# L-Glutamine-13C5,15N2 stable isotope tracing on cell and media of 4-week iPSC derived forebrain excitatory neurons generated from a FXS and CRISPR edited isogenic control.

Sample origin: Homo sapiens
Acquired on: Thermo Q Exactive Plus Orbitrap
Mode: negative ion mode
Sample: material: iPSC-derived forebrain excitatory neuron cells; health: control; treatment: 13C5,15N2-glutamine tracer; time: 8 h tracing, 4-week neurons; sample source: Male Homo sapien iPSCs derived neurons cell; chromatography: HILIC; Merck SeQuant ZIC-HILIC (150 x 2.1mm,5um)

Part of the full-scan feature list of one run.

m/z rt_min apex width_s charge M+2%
215.068 5.82 1.6e5 16 - -
264.100 5.82 1.6e5 16 - -
256.084 5.82 1.5e5 3 - -
296.127 5.82 1.5e5 14 - -
259.095 5.82 1.5e5 17 - -
215.105 5.82 1.5e5 11 - -
273.111 5.82 1.5e5 11 - -
270.111 5.82 1.4e5 13 - -
294.111 5.82 1.4e5 17 - -
155.045 5.82 1.3e5 24 - -
263.105 5.82 1.3e5 9 - -
238.074 5.82 1.3e5 13 - -
283.095 5.82 1.2e5 11 - -
242.068 5.82 1.2e5 14 - -
168.077 5.82 1.2e5 16 - -
208.062 5.82 1.2e5 7 - -
285.111 5.82 1.2e5 11 - -
276.101 5.82 1.1e5 7 - -
262.095 5.82 1.0e5 3 - -
236.094 5.82 1.0e5 7 - -
154.057 5.82 1.0e5 7 - -
308.127 5.82 9.5e4 13 - -
271.131 5.82 8.8e4 7 - -
233.068 5.82 8.6e4 4 - -
94.003 5.84 4.6e5 20 - -
121.029 5.84 3.6e5 13 - -
104.024 5.84 2.5e5 17 - -
213.078 5.84 2.4e5 20 - -
146.046 5.84 2.3e5 16 - -
79.029 5.84 2.1e5 19 - -
220.084 5.84 1.7e5 17 - -
84.019 5.84 1.5e5 16 - -
513.147 5.84 1.4e5 13 - -
114.019 5.86 5.8e5 24 - -
113.034 5.86 4.1e5 26 - -
284.268 5.86 2.6e5 138 - -
197.046 5.86 9.8e4 7 - -
525.131 5.86 9.5e4 11 - -
429.176 5.87 2.9e5 13 - -
455.135 5.89 5.7e5 10 1 -
